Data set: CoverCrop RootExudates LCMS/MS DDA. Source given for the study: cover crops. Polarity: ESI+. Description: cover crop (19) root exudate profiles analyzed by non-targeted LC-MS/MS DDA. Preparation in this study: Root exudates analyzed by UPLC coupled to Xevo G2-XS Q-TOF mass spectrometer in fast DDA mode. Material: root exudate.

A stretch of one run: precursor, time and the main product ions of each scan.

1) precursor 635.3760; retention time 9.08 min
512.0167 100
466.2529 64
557.4268 62
100.1124 57
222.2375 57
618.2979 53
475.2457 52
575.2996 52
600.2271 52
346.2098 48
438.8303 48
475.6958 48
609.3542 48
310.1309 47

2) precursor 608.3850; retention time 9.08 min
367.1634 100
501.3472 74
107.0905 67
379.1770 54
210.0895 53
209.8903 52
415.2266 47
421.0672 43
482.2628 40
125.0587 38
591.2880 38
352.1551 36
451.2852 34
149.1058 33

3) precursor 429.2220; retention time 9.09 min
215.1269 100
129.0514 33
129.0604 28
111.0422 22
111.0491 16
101.0607 13
215.1405 13
389.1383 10
310.2112 9
179.1104 6
241.1285 6
197.1235 6
301.1998 5
365.1891 5

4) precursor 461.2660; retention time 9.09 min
210.9253 100
146.9634 39
379.1126 33
212.9204 30
130.0460 29
362.2761 29
209.9178 27
225.1049 21
349.1281 21
149.1031 18
271.2123 18
363.1184 18
374.2717 18
414.2502 18

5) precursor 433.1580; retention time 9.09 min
279.1612 100
251.1682 34
219.1376 17
375.1286 14
191.1456 14
219.1281 12
247.1366 11
255.2068 9
310.6848 7
193.0835 6
84.0922 6
123.0906 6
249.0578 6
389.2981 6

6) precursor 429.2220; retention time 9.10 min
111.0469 100
215.1342 85
129.0540 64
215.1246 59
310.2814 28
347.1508 20
101.0602 14
283.1859 13
129.0631 12
125.0964 11
197.1259 10
309.2740 9
197.1158 8
135.0459 7

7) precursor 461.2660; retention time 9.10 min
380.1130 100
338.1636 62
421.2224 54
280.1647 51
207.1768 49
337.0947 49
401.1886 49
357.2916 47
373.3536 46
427.1890 46
199.0091 45
210.9355 42
434.3421 41
105.0703 39

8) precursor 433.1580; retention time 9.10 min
279.1620 100
219.1402 42
251.1593 30
293.1746 19
293.1953 18
219.1314 15
311.1853 9
175.1532 6
147.1271 6
85.0715 6
283.1995 6
307.2375 6
345.2721 5
351.1270 5

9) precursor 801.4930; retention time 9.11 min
801.4944 100
197.0944 6
668.1903 5
773.2613 5
679.2976 5
690.3726 5
784.2867 4
413.1231 4
621.4155 4
559.3067 3
546.1285 3
555.2909 3
618.9999 3
205.0988 3

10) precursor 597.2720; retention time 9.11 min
210.0883 100
286.1471 40
227.0701 18
309.1365 18
312.1559 12
312.1674 11
201.0536 10
270.7290 10
311.1446 9
319.2392 9
579.2173 9
435.2990 8
512.2327 8
370.1706 6

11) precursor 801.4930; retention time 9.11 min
801.4812 100
621.4283 27
619.1966 26
731.7689 16
413.1234 14
568.7609 14
417.2815 13
760.2239 13
317.1241 11
664.9816 11
671.4051 11
554.8050 10
594.2892 10
568.1127 10

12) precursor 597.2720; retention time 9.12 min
210.0879 100
286.1401 38
311.1595 25
309.1322 24
312.1591 17
227.0734 17
286.1552 17
110.0376 12
337.2728 10
311.1417 10
112.0808 8
310.1477 8
86.0987 7
481.2100 7

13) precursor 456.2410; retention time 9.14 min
415.2032 100
305.1812 73
396.2408 71
355.0820 64
397.1459 58
384.2172 52
233.1901 50
295.1219 50
353.0517 50
400.0756 49
358.3596 47
171.0575 41
229.0646 41
291.1241 39

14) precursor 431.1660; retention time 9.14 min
319.0766 100
413.2905 84
371.1714 78
318.2088 73
171.0636 71
350.2291 63
319.0913 52
189.0163 48
221.0946 48
343.2597 46
385.0315 46
345.1441 42
186.1856 41
223.1330 41

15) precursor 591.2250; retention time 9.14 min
265.1015 100
265.1130 66
207.0652 40
217.0943 23
521.6653 22
501.2828 20
574.3391 20
350.1263 19
328.1513 17
367.1658 15
376.7233 14
338.0349 13
149.0267 12
309.1782 12

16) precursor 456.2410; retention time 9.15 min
370.2867 100
357.1553 82
375.1575 70
456.2364 66
319.1929 48
415.2078 46
390.7069 41
383.2074 39
184.0747 38
170.0918 36
184.0852 34
108.0842 30
216.1183 30
214.1606 29

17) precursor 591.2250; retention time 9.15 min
265.1073 100
174.1211 20
300.2343 19
266.1140 13
352.1559 12
502.3192 12
535.1920 11
425.6710 10
292.1535 10
311.1601 9
331.1692 8
254.0648 8
530.3022 8
533.2275 8

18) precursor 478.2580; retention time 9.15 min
388.2451 100
429.2483 71
429.7479 61
438.2588 56
438.1883 50
418.2832 28
351.1244 27
392.2078 27
378.9794 27
430.2333 27
148.9301 25
148.9229 23
142.1238 23
177.1121 22

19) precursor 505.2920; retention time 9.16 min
335.2169 100
261.1803 93
127.0833 87
266.2913 82
487.3211 82
413.7347 80
465.1757 80
166.1389 77
424.1345 73
461.3223 73
417.2948 68
463.8338 68
471.3424 66
379.7844 64

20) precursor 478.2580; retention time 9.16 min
429.2489 100
388.2366 52
451.2873 39
429.7357 38
181.1080 31
285.2237 29
123.0771 25
173.1392 25
438.1767 25
249.1826 23
242.1412 22
296.3037 22
437.2308 21
416.3572 21

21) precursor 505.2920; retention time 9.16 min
445.2735 100
332.1429 65
93.0728 60
488.3871 52
323.2809 51
238.1205 49
383.2037 48
424.1458 46
425.2036 46
437.7677 46
448.2982 46
461.3005 46
408.3142 43
330.2539 42

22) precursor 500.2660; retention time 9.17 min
451.7585 100
451.2660 80
451.2499 64
410.2678 51
123.0460 48
210.0922 41
410.7639 40
153.1062 29
123.0392 27
475.5484 26
179.0724 24
451.7805 23
438.2729 19
483.3831 19

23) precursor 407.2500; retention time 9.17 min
389.2668 100
390.2845 34
367.1638 29
123.1250 24
299.1626 22
367.1506 22
345.2229 20
372.2953 16
390.2646 15
366.2131 15
324.1634 14
319.2466 13
267.1318 13
335.1942 12

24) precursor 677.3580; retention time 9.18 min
537.2679 100
635.3280 84
637.3764 63
602.5115 51
603.3422 41
431.1743 40
352.1253 37
606.4055 37
453.2959 35
570.3331 35
637.3362 35
453.1341 33
357.2139 32
488.2019 32

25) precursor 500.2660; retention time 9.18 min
451.2573 100
451.7713 42
410.2583 30
429.3254 29
210.0914 27
441.3262 26
382.2084 25
437.7681 24
381.0436 21
427.2621 20
229.0590 20
235.1787 18
410.2735 18
452.7572 17

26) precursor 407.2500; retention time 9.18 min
389.2683 100
249.1261 23
325.1432 17
284.1224 17
319.2625 16
209.0862 15
287.2463 14
325.1533 14
390.2654 14
267.1469 13
123.0350 12
181.0979 12
367.1651 12
367.2344 11

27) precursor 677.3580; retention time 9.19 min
396.1665 100
368.1470 68
657.3525 58
621.0165 51
281.1368 50
596.9725 50
637.3641 49
336.2029 46
204.1335 44
487.2537 42
340.0864 41
549.1500 41
636.9422 40
521.1179 36

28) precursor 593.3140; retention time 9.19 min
421.2222 100
353.7226 56
405.2192 52
553.2236 41
406.2285 41
422.2187 28
533.3230 25
349.2610 23
399.2561 22
446.2267 22
405.2321 20
526.2891 20
546.2963 20
134.9608 20

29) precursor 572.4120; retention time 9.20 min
133.0858 100
89.0578 77
289.0249 38
555.3428 34
141.1639 26
407.8160 26
111.1234 25
287.2629 25
214.0549 24
293.2186 24
117.0918 22
133.0951 21
363.2236 21
490.9647 21

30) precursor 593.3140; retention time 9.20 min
405.2198 100
576.3101 48
428.7968 45
452.2497 43
104.1090 39
369.3317 35
488.2898 33
557.3798 31
421.2115 30
147.1656 29
503.3859 29
245.1409 28
273.1794 24
291.1886 24

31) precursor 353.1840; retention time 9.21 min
236.2032 100
208.2035 52
208.2136 32
95.0887 28
135.1221 16
166.1590 14
100.1106 13
152.1434 13
136.0522 11
149.1359 10
93.0678 10
107.0920 10
138.1305 9
185.0320 8

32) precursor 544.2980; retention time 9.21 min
503.2097 100
495.7839 78
403.1085 70
386.3228 62
357.1498 59
486.2532 59
364.1867 58
495.2890 53
133.0671 52
245.1376 50
352.1925 44
485.2586 43
415.2514 38
401.1656 37

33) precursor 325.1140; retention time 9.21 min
285.1007 100
191.1443 83
244.2369 72
83.0913 52
169.1099 51
219.1349 40
119.0919 38
284.2950 37
149.1339 34
237.2112 33
194.0775 32
225.1426 29
81.0763 26
116.9852 26

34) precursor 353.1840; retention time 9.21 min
208.2071 100
236.2135 77
236.1991 52
121.1007 25
72.0826 17
100.1140 16
136.0522 15
152.1530 14
95.0857 13
166.1561 13
205.0885 12
183.0919 11
307.1702 11
271.2834 11

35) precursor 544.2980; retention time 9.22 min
385.2239 100
378.2534 92
495.2831 91
265.1069 82
454.2931 78
259.1689 72
363.1777 65
220.0632 63
454.7825 63
461.1337 62
504.2766 62
435.2028 58
454.2701 58
283.2128 55

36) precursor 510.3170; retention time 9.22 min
410.7730 100
446.9853 50
410.7462 45
489.2282 40
388.2746 40
450.3231 40
89.0644 38
133.0849 37
489.7416 36
257.1350 35
109.1060 34
314.2566 34
489.2414 32
493.3066 32

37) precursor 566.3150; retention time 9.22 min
342.2186 100
442.7992 71
447.2264 68
235.1406 53
217.1474 50
549.3541 45
494.3198 42
254.0703 41
403.2981 40
476.3184 38
552.0636 36
332.3296 35
481.2197 35
525.2789 35

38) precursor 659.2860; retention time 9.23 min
357.1516 100
325.1453 57
357.1369 47
357.1626 40
623.3754 31
227.1333 24
619.3667 23
133.0909 19
299.1127 19
358.1525 19
475.2952 17
611.3689 17
624.3460 17
164.9396 17

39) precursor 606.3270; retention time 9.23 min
465.2596 100
465.2417 66
405.2331 40
373.2086 36
433.2179 26
583.2836 25
406.2331 23
434.2245 21
497.2856 20
301.1533 18
529.3441 17
433.2462 16
367.2141 16
565.3013 15

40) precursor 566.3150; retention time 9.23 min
471.3779 100
548.4537 98
241.1953 92
402.3005 67
197.0493 63
378.1877 61
303.1565 59
243.0893 57
357.1664 57
133.0910 55
175.1516 55
252.1632 53
527.3194 53
117.0920 51

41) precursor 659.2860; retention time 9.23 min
357.1526 100
357.1410 43
642.4063 28
614.3500 21
325.1605 20
641.4335 19
325.1394 18
163.0812 15
642.2517 14
357.1704 14
567.8934 13
604.2908 13
258.1096 12
605.3935 12

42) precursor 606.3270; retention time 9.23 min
465.2492 100
405.2265 53
606.3229 29
466.2565 28
465.2308 27
437.2543 25
497.3000 23
433.2186 19
447.2357 17
434.2256 17
449.1652 16
413.3198 16
544.3862 16
345.2099 15

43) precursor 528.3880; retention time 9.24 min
133.0874 100
89.0614 83
133.0934 43
177.1124 40
85.1009 31
305.0980 26
447.2571 25
117.0930 23
283.1794 22
141.1734 21
135.1131 19
133.0784 18
399.3466 17
346.2129 16

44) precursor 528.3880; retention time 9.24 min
89.0618 100
133.0856 93
85.1004 48
177.1072 44
99.1199 27
185.1910 21
327.1794 19
71.0820 18
512.4000 17
357.1525 17
405.2283 16
381.0617 14
415.2034 14
141.1640 13

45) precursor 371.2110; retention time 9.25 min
206.1318 100
273.2693 83
245.1201 80
91.0558 76
218.1663 76
90.0204 74
107.0862 70
139.0401 70
105.0348 65
331.1748 61
331.2316 61
252.9745 59
313.2160 57
137.1358 54

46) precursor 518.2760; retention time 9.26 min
363.1803 100
104.1073 51
459.2411 50
459.2620 38
303.1573 38
317.1422 33
335.1891 31
364.1839 29
289.1420 21
460.2472 20
257.1184 18
331.1525 17
362.2101 16
257.1311 14

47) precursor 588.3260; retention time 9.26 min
97.1078 100
298.1608 100
405.3009 89
504.4246 82
472.2726 71
171.1008 69
490.2560 69
428.3579 63
547.3421 58
432.2920 57
579.8999 54
152.0506 52
181.1537 52
219.2195 51

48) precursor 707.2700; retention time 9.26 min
373.1326 100
373.1142 72
374.1266 37
241.1293 16
690.3916 12
647.3678 11
589.3038 11
431.2034 10
559.4280 9
517.3284 9
689.4427 9
607.0153 9
173.0838 9
297.1028 9

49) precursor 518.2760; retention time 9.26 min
459.2461 100
363.1777 75
257.1212 50
303.1571 46
104.1080 41
289.1449 37
460.2618 31
460.2457 29
331.1644 26
395.2190 25
335.1898 21
363.1927 21
276.1744 18
377.1948 17

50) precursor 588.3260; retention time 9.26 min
562.5131 100
550.2582 73
533.5106 63
105.0699 59
144.0807 59
498.8098 51
427.2303 47
316.2720 44
467.3288 44
445.1106 43
497.1130 43
558.2563 43
513.2635 41
240.2294 39

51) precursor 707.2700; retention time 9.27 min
707.2789 100
373.1216 70
667.3138 32
644.7057 17
667.3644 14
374.1219 11
555.3088 10
577.3307 10
666.2772 8
312.1868 8
666.3174 8
276.2024 7
607.3110 7
491.7982 6

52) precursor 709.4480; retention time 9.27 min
357.1434 100
373.1339 81
668.3209 70
357.1563 63
639.3925 56
283.0536 46
455.6844 45
669.2980 42
374.1261 38
359.1532 33
124.0834 32
469.2474 32
487.3397 28
61.0507 27

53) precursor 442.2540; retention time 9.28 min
442.2532 100
210.1852 79
175.1573 45
227.2128 44
263.1700 44
367.2803 44
362.3196 44
285.2413 38
235.1381 32
289.1647 32
231.1638 30
251.2176 30
202.1271 29
252.0482 28

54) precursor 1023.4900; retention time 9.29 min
1023.4778 100
691.3051 8
690.3226 6
357.1534 4
369.1961 4
763.4287 3
692.3124 3
689.3180 2
751.3666 2
693.0308 2
648.0434 2
681.2268 2
692.2927 2
711.3469 2

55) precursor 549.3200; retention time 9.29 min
237.0800 100
255.1341 89
479.3882 82
138.1341 78
263.1886 76
508.2420 73
417.2893 71
240.2283 69
327.1438 69
380.2782 67
437.3520 67
387.2103 65
509.2307 65
467.0724 64

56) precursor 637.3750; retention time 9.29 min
591.5213 100
581.1738 98
620.3257 88
182.1197 86
293.1840 75
503.7403 74
361.0965 72
597.3383 67
578.4500 63
419.8854 60
137.0574 58
549.4226 58
383.1547 56
448.2180 56

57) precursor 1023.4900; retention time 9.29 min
1023.4758 100
691.3162 20
330.0157 4
689.3030 3
1015.8774 3
838.3768 3
1016.5396 3
913.0665 3
1015.1066 3
355.1551 3
1019.2844 3
390.1241 2
716.3277 2
639.1300 2

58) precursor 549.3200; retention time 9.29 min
531.3276 100
111.0458 80
259.2235 58
237.1089 56
329.2227 51
349.2505 47
274.2391 41
468.1483 37
285.1300 36
508.2686 36
149.0800 32
376.1838 32
531.3077 32
277.2291 30

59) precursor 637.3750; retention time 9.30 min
637.3811 100
157.0751 17
597.3591 17
254.1579 16
440.1738 16
125.0959 13
236.2154 11
623.3759 11
609.1628 10
586.7791 10
283.1681 9
429.2238 9
629.0049 9
531.0737 8

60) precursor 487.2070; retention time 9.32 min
367.2828 100
365.1485 79
365.1336 53
407.1739 30
368.2833 25
156.1124 25
210.0906 20
156.1885 18
254.1391 17
303.1884 17
394.2290 16
406.1390 15
470.2207 13
373.7436 13

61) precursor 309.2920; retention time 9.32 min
292.1292 100
269.2080 80
235.0649 68
288.1791 66
292.1002 58
241.0773 46
216.0936 45
291.2133 43
121.0852 42
149.1368 42
156.9608 38
167.1464 38
292.1921 37
250.1702 35

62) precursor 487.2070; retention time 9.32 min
367.2863 100
365.1503 37
406.1270 17
389.2251 10
364.1542 10
142.9377 10
196.1798 10
389.2749 9
247.2276 9
374.3037 9
365.1137 8
368.2924 8
361.2957 8
303.1719 6

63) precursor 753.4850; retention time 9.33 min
671.3043 100
672.9838 31
444.3104 24
744.2915 19
656.4469 18
507.2399 17
321.2433 16
675.3714 14
744.8945 13
348.1077 12
420.2200 12
673.3798 12
682.9005 12
695.3890 12

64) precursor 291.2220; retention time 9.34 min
203.0887 100
109.1042 84
175.0618 81
117.0734 52
121.1037 49
118.0686 48
249.1594 43
196.1129 42
81.0688 39
164.8804 37
183.1116 37
98.9761 36
235.1254 36
274.1739 36

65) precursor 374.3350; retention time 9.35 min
326.3410 100
327.3544 11
327.3404 9
122.0833 8
118.0856 6
88.0777 6
356.3565 5
259.1862 5
274.2641 3
125.0311 3
265.0785 2

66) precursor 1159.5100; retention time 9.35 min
1159.5247 100
913.1987 46
1088.3555 18
731.4839 18
1101.3867 12
817.5765 11
1122.3514 11
693.3087 10
935.9902 10
1081.9739 10
1138.5038 10
976.5759 10
1003.3801 10
704.4139 9

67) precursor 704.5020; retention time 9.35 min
688.5091 100
141.1671 98
89.0625 80
133.0795 74
687.4819 72
221.1420 60
265.1710 54
626.3466 46
687.4976 40
371.1642 33
685.5220 32
353.2291 29
134.0958 28
233.1142 28

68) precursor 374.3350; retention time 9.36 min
326.3378 100
326.3534 32
327.3442 17
118.0893 8
356.3528 7
118.0834 6
122.0838 4
88.0756 4
86.0648 4
327.3317 3
123.0899 3
324.1723 3
175.1660 3
74.0586 3

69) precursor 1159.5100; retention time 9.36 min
1142.9069 100
675.0493 52
1063.0564 48
1089.5178 46
250.1757 45
1044.6115 45
1105.5524 43
846.8304 41
1117.4781 41
1157.9364 41
1005.0908 38
1119.4948 38
384.2136 36
797.3099 36

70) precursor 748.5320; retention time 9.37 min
415.2102 100
357.1523 34
691.3047 29
177.1077 26
691.3253 25
731.5343 22
701.8381 16
270.3122 15
133.0952 13
577.2085 10
608.3211 10
133.0808 10
625.4079 10
184.0730 9

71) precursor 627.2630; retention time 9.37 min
341.2959 100
230.0773 92
270.3159 86
357.1316 86
498.7475 86
99.1218 82
417.2921 75
592.3759 75
501.2146 67
512.7588 65
369.1820 63
205.1606 61
249.1845 61
300.1802 61

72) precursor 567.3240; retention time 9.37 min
224.0838 100
271.3174 77
139.1142 44
549.2930 44
351.0820 43
218.1158 40
517.8049 40
301.0802 36
270.3166 35
311.0807 35
343.2523 35
409.0960 35
442.8121 35
468.2584 35

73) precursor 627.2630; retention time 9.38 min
627.2578 100
436.6591 31
560.2161 31
517.9318 27
153.0650 26
270.3213 25
438.7260 23
305.1665 22
472.2619 20
227.1231 18
261.1064 18
482.2696 18
187.0388 17
197.1415 17

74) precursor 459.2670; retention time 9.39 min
459.2718 100
336.1533 82
416.1843 61
377.1892 58
378.1823 51
337.1449 49
377.2185 33
416.1971 27
401.2800 24
424.2905 22
208.0739 21
417.1898 21
226.1968 20
338.1443 18

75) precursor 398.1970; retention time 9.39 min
357.1479 100
358.1495 23
357.1773 5
380.3884 4
381.3033 4
135.1199 3
278.1713 3
204.1424 3
125.1011 3
304.1761 3
324.1858 2
167.1397 2
253.1964 2
165.1333 2

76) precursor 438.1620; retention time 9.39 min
357.1486 100
394.1989 67
392.3129 18
224.9448 12
395.2050 9
392.3314 8
266.1657 3
423.1028 3
351.2131 3
224.9581 2
356.2953 2

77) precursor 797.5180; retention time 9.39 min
797.5225 100
127.0809 5
739.3054 3
208.0725 3
631.3286 3
99.9957 3
717.2969 2
721.4481 2
514.9402 2
577.2993 2
651.2678 2
423.2112 2
87.0502 2
689.3157 2

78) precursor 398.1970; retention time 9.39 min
357.1457 100
358.1542 14
298.2752 11
236.1826 7
135.0767 7
273.1247 6
304.1451 6
268.0656 5
317.1881 5
91.0700 5
250.1179 5
250.2020 5
358.1689 4
109.1087 4

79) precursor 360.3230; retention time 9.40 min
119.0858 100
251.1434 64
119.0940 41
279.1404 15
209.0958 12
223.1501 12
240.2722 12
117.0723 10
343.2619 8
223.1067 8
251.2363 8
287.2188 7
138.1070 7
91.0608 7

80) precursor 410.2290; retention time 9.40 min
251.1436 100
279.1436 69
269.1551 35
251.1546 30
252.1446 22
279.1570 19
306.2131 17
131.0797 16
367.2454 15
109.1030 13
269.1194 12
329.1867 11
195.1161 11
328.1925 11

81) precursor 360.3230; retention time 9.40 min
251.1440 100
119.0852 49
240.2729 34
195.1212 24
279.1335 16
251.1636 13
279.1500 12
223.1137 11
251.2482 11
320.2397 10
91.0549 10
223.1572 9
261.1448 8
251.2324 8

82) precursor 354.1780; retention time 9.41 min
135.0445 100
98.0616 16
131.0507 13
136.0478 6
173.0588 5
185.0985 5
215.1088 4
254.8640 4
126.0911 4
201.0997 4
133.1063 3
91.0541 3
133.0995 3
175.0733 3

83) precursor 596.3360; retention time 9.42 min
184.0733 100
185.0848 9
560.7679 5
506.2829 5
526.7510 5
223.1547 5
354.1747 5
271.1378 4
152.0943 4
505.2155 4
231.1422 4
382.1817 4
323.1390 4
399.1829 4

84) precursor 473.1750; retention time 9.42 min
351.1331 100
350.1655 7
344.2141 4
391.1241 4
203.1589 3
361.0834 3
383.2303 3
391.1837 3
177.1318 2
109.1077 2
385.2844 2
424.2705 2
431.2527 2
432.1063 2

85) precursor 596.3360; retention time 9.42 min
184.0740 100
445.3006 7
253.0585 6
579.4218 5
373.1580 5
512.2407 5
185.0771 5
401.2888 5
578.3782 5
204.1496 4
268.0953 4
459.3591 4
188.1125 4
233.1530 4

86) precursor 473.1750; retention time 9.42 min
351.1255 100
351.1422 67
306.1849 14
335.2027 11
250.1593 11
341.1769 10
415.2068 7
432.2364 6
292.1621 5
211.0960 5
306.2080 5
333.1365 5
100.1181 5
322.2150 4

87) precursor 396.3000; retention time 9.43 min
133.0872 100
89.0588 93
89.0644 50
231.1345 41
231.1451 39
357.1523 25
239.1488 24
203.1441 22
175.1509 19
195.1407 12
322.1691 11
161.0662 10
117.1011 10
93.0713 9

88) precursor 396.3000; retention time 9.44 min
89.0603 100
133.0853 47
357.1496 40
231.1419 33
85.1051 27
314.2903 21
133.0969 16
151.0969 10
71.0843 9
239.1539 8
277.1812 7
203.1378 7
177.1252 6
316.2074 6

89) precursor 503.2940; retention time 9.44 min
424.3251 100
243.1472 59
383.3317 58
420.2144 58
139.1162 54
445.3090 53
464.1539 52
198.9819 41
258.1389 40
253.0452 39
446.3187 38
289.0582 35
364.2703 35
212.1911 34

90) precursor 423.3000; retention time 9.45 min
133.0879 100
394.2091 88
89.0587 85
367.1840 54
216.1104 50
395.2201 33
366.1768 31
339.1544 18
188.0820 17
367.2010 16
341.1712 15
183.1828 10
256.2368 10
297.1626 9

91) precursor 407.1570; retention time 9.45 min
366.1485 100
351.1189 66
197.0462 59
245.1572 50
123.0801 49
349.2185 43
239.1278 38
296.1487 36
255.0986 34
176.1531 33
382.9920 31
262.1083 27
110.0457 25
217.7942 23
